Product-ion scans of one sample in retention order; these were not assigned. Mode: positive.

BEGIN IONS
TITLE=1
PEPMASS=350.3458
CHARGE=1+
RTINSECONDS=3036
86.094 100
247.175 7
294.240 6
305.330 5
315.281 15
333.306 45
END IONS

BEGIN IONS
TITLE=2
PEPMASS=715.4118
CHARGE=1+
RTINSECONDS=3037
547.223 9
603.286 62
659.348 26
715.412 100
END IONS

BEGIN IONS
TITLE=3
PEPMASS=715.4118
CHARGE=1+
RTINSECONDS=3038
603.349 14
659.390 100
660.208 4
END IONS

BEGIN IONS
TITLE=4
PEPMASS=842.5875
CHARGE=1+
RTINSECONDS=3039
115.077 16
117.056 11
117.092 19
184.075 100
190.169 11
339.329 33
347.908 8
537.112 8
657.277 8
715.411 9
END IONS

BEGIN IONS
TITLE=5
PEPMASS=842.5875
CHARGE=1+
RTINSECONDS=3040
184.022 26
339.408 73
560.634 26
786.475 38
787.492 27
807.808 44
823.755 25
824.676 100
825.795 33
842.591 65
END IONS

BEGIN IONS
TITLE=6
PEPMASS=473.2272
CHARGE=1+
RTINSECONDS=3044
117.011 6
147.022 6
165.033 5
229.006 3
361.100 8
361.197 16
387.152 3
417.163 35
417.261 6
473.227 100
END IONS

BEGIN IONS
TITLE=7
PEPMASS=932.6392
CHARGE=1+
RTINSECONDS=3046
540.904 20
607.431 21
621.377 53
633.755 39
635.737 40
661.693 100
668.469 28
874.644 21
914.806 50
915.646 80
END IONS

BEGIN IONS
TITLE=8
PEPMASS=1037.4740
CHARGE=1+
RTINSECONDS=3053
291.140 50
580.225 90
627.642 51
673.650 47
731.794 93
820.723 74
849.708 57
936.808 47
949.873 62
1019.848 100
END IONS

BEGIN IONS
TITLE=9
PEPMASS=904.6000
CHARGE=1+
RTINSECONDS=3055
549.297 17
603.784 14
604.571 100
605.630 91
606.708 11
631.708 19
813.607 10
844.509 21
869.604 11
887.910 35
END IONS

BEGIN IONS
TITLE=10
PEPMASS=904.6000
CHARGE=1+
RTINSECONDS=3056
603.564 47
604.740 60
605.667 100
623.464 15
633.646 26
771.664 12
844.656 12
859.443 16
887.216 19
887.859 44
END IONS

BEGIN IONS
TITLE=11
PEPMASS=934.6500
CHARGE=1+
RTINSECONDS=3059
549.485 14
655.564 13
663.752 26
677.844 10
689.765 16
749.502 25
878.702 17
899.658 19
916.622 27
917.658 100
END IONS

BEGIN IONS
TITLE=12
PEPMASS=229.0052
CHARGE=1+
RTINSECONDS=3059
147.004 100
165.001 39
210.948 27
END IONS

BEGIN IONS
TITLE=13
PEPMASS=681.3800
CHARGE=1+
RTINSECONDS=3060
609.640 6
621.462 14
622.390 100
623.336 5
625.385 12
646.377 4
663.578 9
664.656 8
END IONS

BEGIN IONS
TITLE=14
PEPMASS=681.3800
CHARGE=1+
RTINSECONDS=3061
621.361 13
622.364 100
625.386 17
646.025 8
663.510 12
664.618 5
END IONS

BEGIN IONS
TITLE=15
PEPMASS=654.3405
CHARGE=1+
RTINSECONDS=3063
117.011 79
245.097 54
353.191 63
354.195 56
383.203 35
391.111 49
392.114 35
447.174 100
448.178 96
654.349 94
END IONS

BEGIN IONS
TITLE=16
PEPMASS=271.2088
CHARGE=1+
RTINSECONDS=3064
103.129 10
159.049 52
173.143 10
177.224 7
187.186 12
199.105 9
201.220 11
215.150 100
229.198 10
253.301 12
END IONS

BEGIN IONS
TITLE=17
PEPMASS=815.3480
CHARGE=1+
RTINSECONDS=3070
116.969 60
184.075 36
195.038 100
219.176 9
233.155 5
END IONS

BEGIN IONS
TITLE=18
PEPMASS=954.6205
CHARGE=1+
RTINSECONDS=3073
325.363 15
328.862 14
484.479 11
577.481 12
870.788 11
881.899 15
890.721 12
898.581 21
937.011 18
937.775 100
END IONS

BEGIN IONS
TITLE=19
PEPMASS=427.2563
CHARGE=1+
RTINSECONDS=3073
197.014 11
210.993 9
213.009 12
229.004 29
265.077 23
279.093 14
281.072 19
295.088 8
297.067 11
427.256 100
END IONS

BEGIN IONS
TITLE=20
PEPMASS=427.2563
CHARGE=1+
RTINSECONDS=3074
179.033 64
195.007 14
247.066 87
261.086 92
263.045 13
277.080 7
279.122 7
329.166 100
345.152 8
347.155 8
END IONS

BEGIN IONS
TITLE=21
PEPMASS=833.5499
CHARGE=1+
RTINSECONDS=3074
97.066 5
163.113 11
184.075 52
185.079 5
205.160 10
219.176 100
334.179 8
552.348 13
770.518 23
END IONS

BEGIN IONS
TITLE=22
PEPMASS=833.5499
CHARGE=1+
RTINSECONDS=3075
219.118 13
552.367 36
592.268 11
648.410 9
658.487 4
704.377 12
714.475 12
760.455 8
770.511 100
816.373 5
END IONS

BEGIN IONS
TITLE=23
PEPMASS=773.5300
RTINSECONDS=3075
184.075 100
185.079 10
191.145 6
219.177 24
258.016 4
325.324 13
773.525 18
END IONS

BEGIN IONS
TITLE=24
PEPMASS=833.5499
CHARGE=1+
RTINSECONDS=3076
219.137 12
552.427 40
592.284 10
648.392 7
704.431 12
714.519 9
760.494 9
770.597 100
END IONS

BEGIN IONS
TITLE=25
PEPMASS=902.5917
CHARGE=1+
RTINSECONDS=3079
602.778 15
603.603 100
605.001 9
605.659 6
621.308 29
681.626 7
760.565 16
846.611 10
884.800 8
885.746 25
END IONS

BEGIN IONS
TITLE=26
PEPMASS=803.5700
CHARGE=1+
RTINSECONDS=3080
184.076 8
219.177 100
220.180 67
221.184 19
337.401 5
453.112 11
493.597 5
509.167 11
565.242 5
609.984 5
END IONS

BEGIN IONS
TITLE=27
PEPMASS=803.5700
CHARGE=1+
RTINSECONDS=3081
203.116 7
219.127 100
220.137 81
221.136 18
729.518 5
730.484 13
785.894 28
786.671 36
END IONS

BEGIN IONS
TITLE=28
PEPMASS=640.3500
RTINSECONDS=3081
387.264 5
388.347 4
433.167 15
434.174 16
583.376 12
584.361 27
622.073 5
623.381 100
END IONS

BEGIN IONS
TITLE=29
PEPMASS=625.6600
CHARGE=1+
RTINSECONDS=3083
312.348 50
313.311 100
314.293 49
418.194 7
419.236 7
512.261 8
513.267 8
568.353 10
569.336 31
608.594 7
END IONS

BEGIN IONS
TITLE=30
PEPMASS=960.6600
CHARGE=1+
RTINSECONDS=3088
340.403 100
608.625 7
621.450 56
622.338 18
623.441 22
689.661 9
900.064 8
928.512 18
942.544 8
943.783 23
END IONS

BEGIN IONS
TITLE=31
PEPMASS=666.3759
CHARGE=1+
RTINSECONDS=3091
223.054 5
271.208 8
279.117 12
335.180 12
433.158 8
453.128 9
509.190 45
565.254 13
621.317 100
END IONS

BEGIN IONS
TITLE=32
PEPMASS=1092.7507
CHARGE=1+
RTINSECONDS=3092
455.396 31
473.923 28
727.698 51
781.696 27
980.900 36
983.824 34
1045.737 29
1048.817 29
1074.939 100
1075.833 64
END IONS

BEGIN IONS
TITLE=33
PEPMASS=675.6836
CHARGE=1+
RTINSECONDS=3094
163.115 5
165.164 5
184.075 100
215.270 6
223.151 5
325.822 6
338.344 14
350.062 6
390.339 6
459.493 5
END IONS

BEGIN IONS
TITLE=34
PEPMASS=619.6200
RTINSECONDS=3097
213.129 23
271.211 24
279.121 42
333.167 53
335.182 29
338.341 26
375.907 25
431.147 57
507.173 100
563.243 34
END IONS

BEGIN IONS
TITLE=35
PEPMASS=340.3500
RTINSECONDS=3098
304.345 53
305.362 9
322.366 100
323.340 19
END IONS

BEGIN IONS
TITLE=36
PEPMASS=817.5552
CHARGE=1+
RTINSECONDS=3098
161.098 6
163.113 16
184.075 6
217.161 59
219.177 78
235.172 100
END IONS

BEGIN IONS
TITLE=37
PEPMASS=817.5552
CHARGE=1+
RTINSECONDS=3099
217.139 81
219.151 58
235.160 15
379.268 7
613.120 7
614.321 100
669.323 9
670.399 60
688.458 13
782.536 15
END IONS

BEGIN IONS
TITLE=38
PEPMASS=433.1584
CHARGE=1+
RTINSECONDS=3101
215.168 6
223.071 6
245.019 9
279.120 17
321.063 22
377.124 100
END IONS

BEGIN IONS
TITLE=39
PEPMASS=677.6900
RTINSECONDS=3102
321.344 7
338.390 69
339.384 100
421.278 8
435.413 7
571.710 5
659.072 6
659.733 13
660.561 8
END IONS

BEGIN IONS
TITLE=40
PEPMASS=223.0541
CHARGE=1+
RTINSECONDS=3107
128.979 4
141.088 19
143.049 14
149.159 6
157.035 7
159.144 56
177.112 6
179.051 5
182.976 8
205.014 100
END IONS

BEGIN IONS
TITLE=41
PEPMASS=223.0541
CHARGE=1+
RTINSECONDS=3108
139.129 5
141.140 14
143.071 22
157.116 6
159.139 56
163.131 4
165.124 5
183.055 5
195.167 4
205.125 100
END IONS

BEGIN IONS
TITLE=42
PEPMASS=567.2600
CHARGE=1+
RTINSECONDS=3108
223.052 3
279.120 2
377.095 4
378.098 11
379.101 11
399.006 2
455.133 2
510.191 3
511.197 13
567.260 100
END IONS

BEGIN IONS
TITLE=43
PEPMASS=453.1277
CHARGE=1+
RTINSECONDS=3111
143.087 5
147.022 4
159.082 9
175.018 7
223.055 100
241.065 33
279.118 7
297.129 5
397.065 30
453.129 23
END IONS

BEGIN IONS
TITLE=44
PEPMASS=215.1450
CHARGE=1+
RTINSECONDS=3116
145.079 7
159.091 100
173.132 6
187.106 14
197.236 16
END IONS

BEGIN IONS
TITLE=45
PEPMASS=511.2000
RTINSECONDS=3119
223.054 18
224.058 17
225.060 7
279.117 5
280.121 8
281.124 4
453.127 3
454.131 21
455.134 26
511.197 100
END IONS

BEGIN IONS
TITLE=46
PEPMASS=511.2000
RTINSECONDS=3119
223.072 10
224.059 8
279.156 5
280.156 7
398.135 5
453.336 23
454.173 100
455.084 12
END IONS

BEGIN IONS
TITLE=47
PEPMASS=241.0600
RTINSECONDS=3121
143.081 6
147.064 19
159.189 8
187.123 7
211.252 7
212.981 9
223.012 100
224.163 12
END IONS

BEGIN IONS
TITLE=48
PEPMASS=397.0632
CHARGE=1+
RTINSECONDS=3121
143.087 5
147.022 5
159.083 15
175.018 9
205.044 5
223.055 100
239.050 6
241.065 49
397.065 84
END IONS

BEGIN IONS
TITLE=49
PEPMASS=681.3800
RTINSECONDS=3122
369.151 6
434.216 8
475.331 9
621.510 19
622.472 100
623.674 6
625.433 19
639.431 10
646.347 6
END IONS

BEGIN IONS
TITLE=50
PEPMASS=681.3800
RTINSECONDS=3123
370.211 7
475.292 5
493.460 5
621.448 17
622.370 100
625.398 17
639.466 7
652.444 6
END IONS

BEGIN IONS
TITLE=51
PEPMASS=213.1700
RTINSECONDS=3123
157.103 1
213.166 100
END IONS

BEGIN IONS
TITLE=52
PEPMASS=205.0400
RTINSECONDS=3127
115.055 1
141.071 8
142.079 8
157.067 1
158.074 3
159.082 2
169.078 6
177.048 1
187.033 20
205.044 100
END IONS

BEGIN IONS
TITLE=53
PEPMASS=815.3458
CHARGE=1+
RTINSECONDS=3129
116.969 32
184.075 14
195.038 100
END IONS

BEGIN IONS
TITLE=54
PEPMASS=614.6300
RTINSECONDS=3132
229.238 14
356.036 13
359.107 24
373.942 15
473.714 16
557.571 41
558.472 100
596.680 50
597.621 43
605.749 22
END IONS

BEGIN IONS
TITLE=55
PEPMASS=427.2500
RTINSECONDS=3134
164.963 6
178.981 58
194.949 10
247.035 100
261.013 97
263.024 14
279.119 7
329.119 100
345.158 8
347.058 8
END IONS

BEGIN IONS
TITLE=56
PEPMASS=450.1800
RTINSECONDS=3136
95.087 5
97.102 6
313.122 8
321.031 16
377.095 100
433.157 10
END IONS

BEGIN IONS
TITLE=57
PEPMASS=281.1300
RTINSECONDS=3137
198.125 4
206.066 4
217.138 5
223.086 17
224.054 43
225.040 100
245.288 20
246.227 17
263.210 45
264.284 50
END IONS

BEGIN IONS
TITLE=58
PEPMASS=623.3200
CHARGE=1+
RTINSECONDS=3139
147.119 3
148.122 2
245.000 3
296.115 1
377.096 2
378.098 2
433.159 12
434.162 23
435.165 11
623.324 100
END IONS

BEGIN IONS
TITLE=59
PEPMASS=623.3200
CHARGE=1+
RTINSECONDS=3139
377.129 9
378.097 11
433.232 62
434.211 100
435.216 25
454.181 8
510.284 22
511.280 26
566.321 30
567.322 54
END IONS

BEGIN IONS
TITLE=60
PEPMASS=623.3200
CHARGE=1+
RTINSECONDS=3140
377.119 11
378.124 10
433.186 67
434.193 100
435.180 23
454.202 9
510.248 29
511.270 25
566.326 34
567.306 62
END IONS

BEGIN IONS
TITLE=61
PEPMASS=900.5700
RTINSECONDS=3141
532.538 30
601.614 98
603.701 100
621.406 50
622.389 51
645.059 22
672.167 24
844.848 55
882.795 42
883.999 61
END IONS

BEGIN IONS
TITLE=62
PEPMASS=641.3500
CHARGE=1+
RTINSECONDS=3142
267.281 6
333.170 5
387.313 6
388.208 15
389.280 16
433.337 24
434.224 58
435.199 45
585.281 45
624.321 100
END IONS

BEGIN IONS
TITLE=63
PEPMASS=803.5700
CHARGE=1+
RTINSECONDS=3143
203.225 8
204.133 7
219.156 100
220.124 87
221.122 25
729.546 9
730.553 15
784.807 6
785.962 25
786.705 42
END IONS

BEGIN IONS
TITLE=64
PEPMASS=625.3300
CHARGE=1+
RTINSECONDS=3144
147.118 3
148.122 3
247.005 2
379.100 3
380.103 3
434.162 7
435.164 21
436.167 21
437.169 8
625.329 100
END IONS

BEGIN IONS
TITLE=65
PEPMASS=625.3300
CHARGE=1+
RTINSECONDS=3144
379.143 12
380.116 9
434.247 43
435.186 100
436.190 95
437.213 18
511.253 11
512.246 16
568.315 23
569.332 9
END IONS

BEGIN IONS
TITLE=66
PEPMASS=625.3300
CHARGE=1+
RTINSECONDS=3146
379.129 13
380.129 9
433.210 9
434.221 42
435.230 100
436.215 91
437.216 15
511.242 11
512.289 19
568.345 27
END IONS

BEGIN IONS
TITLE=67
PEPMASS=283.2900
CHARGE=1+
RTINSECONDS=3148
227.077 10
247.209 5
248.240 58
265.237 11
266.237 100
END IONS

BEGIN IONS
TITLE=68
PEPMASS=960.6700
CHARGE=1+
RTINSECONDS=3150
340.341 100
621.368 89
689.864 4
943.989 8
END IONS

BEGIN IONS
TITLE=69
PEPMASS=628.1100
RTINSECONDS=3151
265.311 9
269.217 5
341.367 100
342.380 18
465.528 5
END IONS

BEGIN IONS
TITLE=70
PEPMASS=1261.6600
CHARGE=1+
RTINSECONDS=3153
291.274 5
644.374 8
654.649 9
772.499 15
833.654 21
950.967 100
952.026 32
1036.899 11
1113.319 5
1218.986 6
END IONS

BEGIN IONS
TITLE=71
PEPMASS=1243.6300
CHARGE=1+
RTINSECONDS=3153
433.343 5
621.370 97
622.443 100
623.436 36
727.450 10
END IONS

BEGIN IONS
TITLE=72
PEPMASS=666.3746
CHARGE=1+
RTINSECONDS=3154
215.145 6
223.054 18
271.208 12
279.117 23
335.180 9
433.158 28
453.128 21
509.190 52
565.253 9
621.316 100
END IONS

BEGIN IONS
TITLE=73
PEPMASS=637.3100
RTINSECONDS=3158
393.091 7
525.186 19
581.250 100
637.312 36
END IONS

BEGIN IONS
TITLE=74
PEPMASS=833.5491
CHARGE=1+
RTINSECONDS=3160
107.051 5
117.092 5
184.075 100
185.079 12
219.176 12
END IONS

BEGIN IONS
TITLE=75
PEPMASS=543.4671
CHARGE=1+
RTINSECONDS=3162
313.166 6
417.499 5
471.522 14
487.221 18
496.361 12
508.334 29
525.468 100
526.426 51
END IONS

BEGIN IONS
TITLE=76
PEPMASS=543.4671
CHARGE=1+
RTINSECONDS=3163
313.132 8
417.484 4
471.449 18
487.316 20
489.549 4
496.342 12
507.852 6
508.544 30
525.482 100
526.417 38
END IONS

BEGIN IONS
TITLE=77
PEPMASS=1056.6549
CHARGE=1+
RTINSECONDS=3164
423.514 6
436.470 9
565.359 7
621.378 100
622.512 21
631.046 7
642.719 6
932.702 5
1000.795 15
1012.763 5
END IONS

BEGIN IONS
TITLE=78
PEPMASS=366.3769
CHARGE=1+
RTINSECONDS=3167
102.106 100
198.175 19
212.129 24
226.167 22
240.203 16
247.237 29
254.266 19
282.287 20
310.349 23
348.359 13
END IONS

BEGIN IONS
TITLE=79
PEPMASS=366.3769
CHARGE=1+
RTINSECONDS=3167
102.126 100
198.171 24
212.222 26
226.216 17
247.248 35
254.319 19
265.239 17
268.299 18
296.354 17
310.340 20
END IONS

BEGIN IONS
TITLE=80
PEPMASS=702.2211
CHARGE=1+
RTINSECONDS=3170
184.128 43
339.385 30
364.371 100
390.373 84
429.223 26
445.157 37
496.339 30
667.035 27
684.750 56
685.705 32
END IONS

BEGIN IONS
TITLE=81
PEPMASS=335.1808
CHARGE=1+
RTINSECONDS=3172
205.032 5
213.233 5
215.121 9
223.027 23
243.147 41
271.192 40
277.131 10
279.109 100
281.221 5
317.351 50
END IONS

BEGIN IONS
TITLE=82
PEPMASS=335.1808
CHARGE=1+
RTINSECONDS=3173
205.116 7
213.199 10
215.228 7
223.085 24
243.217 40
271.250 42
277.233 9
279.167 100
281.256 8
317.360 47
END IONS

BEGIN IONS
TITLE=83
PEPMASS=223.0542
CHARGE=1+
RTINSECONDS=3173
141.122 13
143.098 9
157.062 4
159.150 26
176.951 8
179.097 4
183.136 8
195.092 9
205.126 100
207.053 17
END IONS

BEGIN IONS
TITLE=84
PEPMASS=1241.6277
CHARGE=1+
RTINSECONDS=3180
429.467 6
566.600 11
621.471 100
623.592 10
874.802 15
889.940 8
909.793 7
1206.195 6
1223.985 39
1224.945 12
END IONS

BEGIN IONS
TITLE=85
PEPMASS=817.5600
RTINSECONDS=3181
115.077 5
117.092 10
163.113 22
175.135 5
184.075 12
219.177 100
END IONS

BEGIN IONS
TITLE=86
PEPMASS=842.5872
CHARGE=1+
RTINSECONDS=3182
175.138 5
184.075 100
219.177 20
220.182 9
259.173 32
260.175 12
406.200 10
426.898 5
624.368 23
707.295 5
END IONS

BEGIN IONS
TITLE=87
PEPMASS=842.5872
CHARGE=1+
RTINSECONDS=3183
401.724 17
406.332 22
624.533 81
625.312 20
655.497 20
784.763 17
787.592 44
807.721 40
824.696 100
842.575 99
END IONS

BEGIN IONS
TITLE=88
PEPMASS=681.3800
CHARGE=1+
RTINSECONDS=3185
586.355 5
616.324 6
621.420 13
622.444 100
625.564 13
645.455 6
646.345 8
662.982 6
663.658 15
664.686 6
END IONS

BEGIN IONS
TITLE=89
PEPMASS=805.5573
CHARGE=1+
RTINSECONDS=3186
116.969 16
152.008 25
179.220 5
184.075 31
195.038 50
219.176 28
220.180 15
241.160 19
370.177 100
588.347 72
END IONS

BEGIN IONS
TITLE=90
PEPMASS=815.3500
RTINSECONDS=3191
116.969 20
163.113 14
184.075 42
195.038 100
219.176 42
658.392 6
END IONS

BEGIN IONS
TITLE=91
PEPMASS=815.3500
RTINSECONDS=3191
184.029 7
194.964 44
219.084 8
574.204 16
602.350 5
630.271 53
658.398 55
685.666 17
686.362 100
714.550 4
END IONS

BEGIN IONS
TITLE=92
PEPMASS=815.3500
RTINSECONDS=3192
184.121 5
194.975 31
219.209 10
574.251 15
602.341 10
630.251 48
658.457 48
685.039 4
686.333 100
END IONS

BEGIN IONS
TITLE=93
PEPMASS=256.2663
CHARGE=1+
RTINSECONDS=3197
102.119 52
116.025 67
156.201 21
178.134 15
180.014 23
188.072 15
196.134 14
214.199 16
238.256 100
239.294 85
END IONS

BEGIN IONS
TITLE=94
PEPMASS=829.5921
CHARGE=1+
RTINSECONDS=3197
184.075 14
219.176 100
392.186 7
610.355 12
611.357 6
END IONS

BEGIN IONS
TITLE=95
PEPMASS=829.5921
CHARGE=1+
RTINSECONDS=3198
219.105 100
219.838 4
573.635 7
610.481 30
611.465 14
769.585 8
770.541 9
801.641 5
811.744 10
812.625 11
END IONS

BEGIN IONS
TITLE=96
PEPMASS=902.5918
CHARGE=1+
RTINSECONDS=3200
309.024 4
601.527 9
603.673 100
621.508 8
843.804 4
844.877 4
857.533 17
885.790 13
END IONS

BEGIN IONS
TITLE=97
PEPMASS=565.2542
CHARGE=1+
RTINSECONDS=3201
271.195 10
279.176 5
281.262 7
309.364 7
335.183 16
453.157 6
509.222 100
END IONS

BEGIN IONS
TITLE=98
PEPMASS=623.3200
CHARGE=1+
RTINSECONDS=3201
147.118 4
148.122 2
245.000 3
296.116 2
377.096 3
378.099 3
433.159 13
434.162 24
435.164 10
623.324 100
END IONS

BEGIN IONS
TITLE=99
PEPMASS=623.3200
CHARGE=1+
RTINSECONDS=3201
377.203 11
417.221 65
433.210 56
434.201 94
435.205 24
510.284 24
511.279 18
566.344 32
567.312 55
623.328 100
END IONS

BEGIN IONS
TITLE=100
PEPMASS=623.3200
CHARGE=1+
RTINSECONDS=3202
377.165 14
378.139 13
417.224 60
433.224 62
434.247 100
435.216 25
510.279 27
511.277 20
566.358 36
567.355 48
END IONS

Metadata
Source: Mus musculus
Mass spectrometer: LTQ Orbitrap Velos
Preparation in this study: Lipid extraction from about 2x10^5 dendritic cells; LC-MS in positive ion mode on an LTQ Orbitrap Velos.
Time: 4 h
Method: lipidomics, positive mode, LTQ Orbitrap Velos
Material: dendritic cells
Treatment: mock inoculum
Dataset: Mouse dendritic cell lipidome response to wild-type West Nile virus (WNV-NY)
